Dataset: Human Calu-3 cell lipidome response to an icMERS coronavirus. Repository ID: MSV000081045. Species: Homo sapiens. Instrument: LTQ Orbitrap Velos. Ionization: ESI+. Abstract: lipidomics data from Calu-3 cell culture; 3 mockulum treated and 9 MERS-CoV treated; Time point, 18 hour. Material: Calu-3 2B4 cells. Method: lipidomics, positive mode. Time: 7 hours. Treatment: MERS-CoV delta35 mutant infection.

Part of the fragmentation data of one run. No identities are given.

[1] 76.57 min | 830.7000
184.0109:100 689.7286:9 771.6160:7 812.8198:20 813.6533:5

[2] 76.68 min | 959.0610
303.0372:3 380.3414:4 437.4954:3 516.4713:4 548.7736:3 575.5970:7 577.7217:6 579.6243:8 603.6206:5 631.7866:5 635.2697:5 647.8789:5 657.7890:4 658.8456:5 659.6870:10 683.5242:4 741.9459:4 772.0106:6 816.5464:5 821.0473:3 835.6804:6 863.5982:5 870.6052:3 873.9911:3 876.7332:5 887.0551:4 896.7664:3 898.8923:13 900.2197:14 904.8856:3 923.2695:11 924.0803:4 935.9695:3 941.0833:27 942.0627:46 959.0689:100

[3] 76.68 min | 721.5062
124.9993:6 184.0730:100 185.0765:11

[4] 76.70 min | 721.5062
184.0379:100 185.0905:20 277.0749:8 301.2418:8 302.0225:7 310.9617:7 321.2389:7 322.2434:7 335.3107:8 337.2778:7 377.2243:7 392.4426:9 442.7965:13 454.1670:8 520.7523:13 537.6220:12 545.3725:9 548.8308:11 555.2379:8 580.6525:19 595.5073:10 597.6189:18 606.7322:10 618.1962:15 633.9244:11 635.5422:11 637.7111:15 659.5928:9 660.5851:21 661.5405:48 663.2466:21 679.4661:17 686.7773:12 703.5547:87 704.6467:42 710.7243:15

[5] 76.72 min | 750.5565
269.2858:5 359.3883:9 361.4077:19 364.3224:100 365.4383:6 387.4166:46 390.3404:88 392.3627:21 609.7809:23 626.7255:4 679.1662:4 690.5757:6 692.0202:4 693.3491:6 707.7534:26 732.6214:46 733.6048:7 736.2232:4

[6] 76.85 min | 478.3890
137.1382:6 234.1116:9 235.1111:5 236.9910:7 240.1847:5 265.3184:5 278.2891:6 297.2588:9 307.2030:7 338.7807:6 343.2565:6 351.0765:8 359.2864:9 393.3113:8 405.4512:15 408.5015:5 417.3445:10 418.2936:16 419.1872:44 420.1941:27 421.2857:17 422.4258:9 423.3383:8 432.4842:5 433.3762:12 434.4182:6 435.4487:6 436.3420:12 441.9250:8 442.7339:16 445.3094:7 459.4429:5 460.4108:100 461.4196:75 462.4709:6 469.3515:9

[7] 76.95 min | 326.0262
235.1299:4 251.0310:4 265.9877:100 267.0051:62 268.1178:10 270.2479:4 281.1737:4 290.2648:7 298.3049:10 307.2864:13 308.1902:52 309.2498:20 317.8444:4

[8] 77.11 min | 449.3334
99.0281:11 100.0446:7 141.0941:40 142.0926:30 143.1406:14 149.1960:6 150.0787:6 167.0451:4 223.9240:5 226.1314:4 267.3307:6 277.0902:4 289.1222:21 290.1487:25 291.1519:54 308.3037:17 309.1779:13 365.3529:6 367.1427:6 389.3515:28 390.2437:10 391.2460:16 392.3121:4 393.1105:6 403.2875:5 404.3516:6 407.3832:10 413.3814:22 430.7836:9 431.4467:100 432.2667:38 433.2644:16 441.0172:4

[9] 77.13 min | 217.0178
87.0380:7 111.0713:16 114.0617:6 115.1406:16 123.1173:8 128.9892:22 141.0113:4 142.9643:7 155.0139:100 157.0721:97 157.9420:27 158.8802:16 172.0950:4 173.0187:99 175.0419:25 175.9283:5 180.9908:5 183.0592:5 199.1169:92

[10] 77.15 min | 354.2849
103.0087:100 163.1780:5 175.1385:57 267.0518:5 295.0805:6 296.2232:5 308.1113:5 309.3741:5 312.2892:6 319.2823:5 336.2924:40 337.3287:43

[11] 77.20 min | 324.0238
151.0980:7 154.1183:5 166.1827:5 180.1206:6 211.0485:4 222.0401:4 235.1568:7 236.0706:5 238.2613:7 249.0764:6 261.1370:6 263.9943:72 264.9397:81 265.9423:24 269.3155:6 279.1587:5 280.2607:13 282.1792:11 282.9937:12 288.1107:11 296.3084:5 305.3320:26 306.2614:100 307.2811:24

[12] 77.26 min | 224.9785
123.0747:6 125.1339:7 137.0409:4 149.0715:5 151.1810:7 165.0953:7 166.1280:5 167.1106:5 168.1224:9 179.1441:17 182.1150:7 183.1250:15 183.9562:8 189.2273:9 207.1208:100 208.1059:18

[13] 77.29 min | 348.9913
128.8519:63 260.1546:75 288.9808:100

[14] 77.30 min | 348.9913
119.0482:5 123.1345:4 131.0924:6 137.0451:9 179.1111:7 187.0694:6 191.0640:6 195.1175:13 205.2516:7 215.2360:6 217.1624:4 219.1691:7 229.1861:5 233.1722:9 237.1989:20 245.2138:5 249.2335:5 251.2330:7 261.2075:8 265.3117:4 277.2654:5 289.1449:21 291.2568:10 305.3093:12 306.2630:7 307.1853:14 313.2687:9 331.3546:100 332.3365:12 340.2558:8

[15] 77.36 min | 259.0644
90.0725:4 97.1267:7 103.0655:6 131.0869:6 133.0039:7 135.1145:12 142.0914:10 149.1186:6 156.9503:12 159.1822:5 161.1332:7 162.1116:8 180.1167:10 183.1569:10 189.2288:7 197.2095:7 199.0653:37 201.0378:45 202.9990:7 211.1281:22 212.1342:14 215.1239:8 217.1734:76 223.1813:8 231.1385:8 241.2330:100 242.2371:54

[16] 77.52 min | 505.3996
137.0302:4 257.2417:8 295.1783:6 321.3624:4 339.1802:5 375.3994:5 410.5031:4 431.3855:5 443.5058:4 445.4933:15 446.3501:8 447.3140:32 448.5304:8 460.9076:5 474.9089:4 487.3960:100 488.4880:41 496.9812:49

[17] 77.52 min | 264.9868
97.1010:4 221.9930:8 222.9770:100 223.9782:77 224.9791:30 247.2425:12 264.9871:85

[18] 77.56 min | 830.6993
183.9811:100 689.8400:12 770.6688:4 771.6359:5 812.8773:4

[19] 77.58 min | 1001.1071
425.1729:16 462.2684:18 538.4295:21 620.2237:30 643.0325:25 648.6099:34 650.5924:18 667.8733:40 677.1735:25 720.6548:17 790.6681:51 799.0005:27 812.5347:28 839.0582:30 843.0536:28 843.7465:25 849.9597:34 851.4067:26 853.6229:17 858.8309:41 867.2037:27 868.9540:24 891.1282:23 895.0418:15 899.0285:41 907.0671:16 927.7854:18 938.0086:24 939.4640:18 940.9587:100 941.6451:50 943.0919:31 965.4609:50 983.0370:96 984.0116:87 992.0299:26

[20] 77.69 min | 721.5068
124.9996:5 164.0252:4 184.0733:100 185.0765:9 338.3783:34 339.3813:7 477.4078:4 566.6216:9 567.6231:8 632.7056:11 633.7026:5 659.9562:4

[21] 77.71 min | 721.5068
184.1472:52 184.9614:12 249.1270:6 407.2790:6 421.3953:8 445.4980:6 455.5327:13 465.7269:6 480.4229:7 533.3871:8 566.8019:100 567.7630:81 576.5826:13 580.6421:25 589.5327:11 595.1787:12 597.6710:8 605.4087:6 616.9128:6 632.9507:46 633.8538:31 635.3678:10 636.4258:19 637.2169:9 661.6018:31 663.5576:19 665.4725:10 674.9510:7 676.7697:12 679.7367:10 683.4401:8 685.5050:6 687.0862:6 703.7323:77 704.6801:20 705.7542:12

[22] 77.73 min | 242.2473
182.0361:62 182.9857:100 184.0164:36 197.1777:4 200.1076:12 201.1544:8 224.1958:21 225.1275:22

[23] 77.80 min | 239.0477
116.9680:44 117.9710:15 138.0004:100 138.9847:6 156.0110:9 162.0005:44 179.0269:89 180.0105:7 180.9950:63 182.1539:24 195.0362:7 196.0394:39 196.1706:5 197.0408:85 221.2022:6 222.1855:11

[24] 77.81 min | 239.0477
123.1583:7 133.0531:13 177.1065:5 178.0124:5 179.0127:100 179.8684:5 181.1085:10 182.2130:13 193.1303:8 195.1935:11 196.0695:24 197.0833:47 221.2025:53 222.0924:7

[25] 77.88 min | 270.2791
111.1500:5 111.9860:4 123.0692:8 128.1036:5 133.1642:6 137.1751:7 145.9984:5 156.1734:4 183.0728:14 185.0462:12 187.0559:8 191.9071:4 194.1338:5 196.1483:11 197.1293:14 202.0408:6 206.2267:13 210.1150:22 211.1152:11 212.1343:10 226.8781:9 228.2264:20 229.1237:8 234.2197:27 252.1402:98 253.1435:100

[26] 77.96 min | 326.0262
218.2494:5 251.2025:5 265.2282:4 266.1085:100 267.1139:48 290.3028:7 307.3544:5 308.3776:35 309.2793:11

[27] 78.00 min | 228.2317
114.0051:8 118.1391:5 123.1148:5 126.0676:5 127.9171:67 130.0957:5 142.1549:11 150.1220:4 154.1176:7 168.0203:38 169.0431:18 170.1485:19 171.1157:10 182.2238:5 184.0819:5 185.1271:17 186.0749:18 186.9973:19 192.1720:6 193.1272:9 200.0378:6 210.2129:100 211.0600:53 219.1455:7

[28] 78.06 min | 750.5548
359.1691:6 361.3682:16 364.2601:100 365.2649:7 387.3908:54 390.3027:95 392.3305:19 449.7766:4 609.7621:16 626.7110:7 665.3202:5 691.1516:9 692.3122:7 693.1367:6 707.5945:23 708.6584:4 732.0831:5 732.7701:62

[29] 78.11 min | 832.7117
184.1018:100 300.2740:39 355.0140:17 503.1169:6 594.6514:5 649.6518:4 671.4277:4 747.5826:6 772.7314:7 773.7637:12 814.7575:17 815.7724:18

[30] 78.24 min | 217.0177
59.0502:26 129.0156:10 155.1143:76 156.0258:4 157.0779:59 158.0404:12 159.0972:11 161.1782:10 171.1952:7 173.1263:79 175.0483:22 176.1890:10 199.1236:100 200.1180:8
